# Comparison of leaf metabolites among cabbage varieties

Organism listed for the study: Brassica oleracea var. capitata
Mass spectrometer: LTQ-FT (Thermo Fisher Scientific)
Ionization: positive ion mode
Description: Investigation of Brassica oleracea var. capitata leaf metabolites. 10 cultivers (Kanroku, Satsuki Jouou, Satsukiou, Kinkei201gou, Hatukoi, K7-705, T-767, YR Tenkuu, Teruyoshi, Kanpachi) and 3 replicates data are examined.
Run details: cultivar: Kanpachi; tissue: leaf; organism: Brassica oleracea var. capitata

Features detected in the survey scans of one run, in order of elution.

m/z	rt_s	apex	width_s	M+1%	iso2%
997.570	3161	1.5e4	15	-	-
1126.615	3161	1.3e4	17	-	-
811.375	3161	1.1e4	145	-	-
1139.732	3161	1.0e4	96	-	-
615.499	3162	4.3e4	56	48	-
629.274	3162	2.7e4	26	-	-
639.282	3162	1.4e4	21	-	-
309.004	3162	9.9e3	8	-	-
1119.797	3162	6.1e3	12	-	-
1213.579	3164	3.5e4	17	96	-
655.277	3164	3.4e4	21	42	-
309.997	3164	2.7e4	12	-	-
815.508	3164	1.7e4	33	-	-
376.021	3164	1.7e4	11	-	-
645.248	3164	1.1e4	14	-	-
724.344	3164	1.1e4	14	-	-
1125.800	3164	7.9e3	14	-	-
1215.566	3165	4.7e4	26	-	-
1123.535	3165	3.1e4	191	-	-
607.325	3165	2.1e4	20	-	-
377.048	3165	1.2e4	38	-	-
1199.193	3165	1.2e4	12	-	-
808.594	3165	1.1e4	17	-	-
1101.633	3165	8.8e3	20	-	-
376.021	3167	2.0e4	14	-	-
607.241	3167	2.0e4	18	-	-
378.018	3167	1.7e4	45	-	-
810.940	3167	7.7e3	18	-	-
800.538	3168	2.2e4	32	-	-
470.357	3168	1.4e4	20	-	-
816.512	3168	1.2e4	9	-	-
1272.862	3168	1.1e4	9	-	-
308.000	3170	4.1e4	29	-	-
382.029	3170	3.2e4	36	-	-
1124.538	3170	2.1e4	99	-	-
770.579	3170	1.9e4	44	-	-
727.335	3171	1.8e4	9	-	-
794.562	3171	1.6e4	32	-	-
648.353	3171	1.5e4	11	-	-
1119.656	3171	1.4e4	38	-	-
998.291	3171	1.1e4	74	-	-
1133.744	3171	9.9e3	21	-	-
309.998	3173	3.2e4	10	-	-
1369.384	3173	2.5e4	169	-	-
1333.650	3174	6.4e3	15	-	-
1105.668	3176	4.9e4	361	-	-
493.117	3176	4.1e4	146	-	-
1140.580	3176	1.2e4	32	-	-
223.489	3176	1.1e4	12	-	-
728.332	3177	7.8e3	67	-	-
667.607	3179	1.3e4	43	-	-
556.173	3179	1.2e4	23	-	-
397.383	3180	2.1e4	44	-	-
1372.381	3180	1.5e4	127	-	-
702.214	3182	4.2e4	96	-	-
864.655	3182	2.1e4	36	-	-
1016.497	3182	1.3e4	66	-	-
610.272	3183	1.1e4	9	-	-
707.464	3183	1.1e4	24	-	-
379.045	3186	1.3e4	11	-	-
1101.610	3186	1.0e4	17	-	-
1066.644	3186	7.4e3	11	-	-
726.299	3188	2.2e4	84	-	-
380.026	3188	2.2e4	12	-	-
1443.407	3188	1.1e4	24	-	-
700.572	3188	1.1e4	17	-	-
1140.736	3188	6.6e3	26	-	-
376.021	3189	1.5e4	11	-	-
704.210	3189	1.2e4	12	-	-
1140.585	3189	9.9e3	6	-	-
1385.401	3189	9.4e3	12	-	-
816.640	3191	1.3e4	17	-	-
865.658	3191	1.2e4	8	-	-
1382.398	3191	1.2e4	14	-	-
617.514	3191	8.6e3	8	-	-
780.554	3191	8.5e3	18	-	-
397.383	3192	1.8e4	57	-	-
801.550	3192	1.6e4	28	-	-
818.664	3192	1.4e4	12	-	-
235.165	3194	4.4e4	14	-	-
308.000	3194	3.9e4	18	-	-
309.997	3194	3.3e4	18	-	-
703.213	3194	1.9e4	42	-	-
378.049	3194	1.0e4	38	-	-
628.499	3195	1.6e4	49	-	-
726.344	3197	3.2e4	15	58	-
1218.776	3197	2.1e4	23	61	-
742.357	3197	1.1e4	23	-	-
810.940	3197	1.1e4	14	-	-
311.995	3197	1.0e4	47	-	-
1383.401	3197	1.0e4	9	-	-
816.613	3197	9.5e3	60	-	-
1221.347	3198	8.6e3	11	-	-
925.274	3198	8.4e3	15	-	-
1295.364	3198	7.5e3	8	-	-
1391.312	3198	7.3e3	31	-	-
817.661	3200	3.5e4	49	-	-
796.595	3200	2.6e4	32	71	-
1118.638	3200	1.0e4	17	-	-
610.307	3200	8.9e3	38	-	-
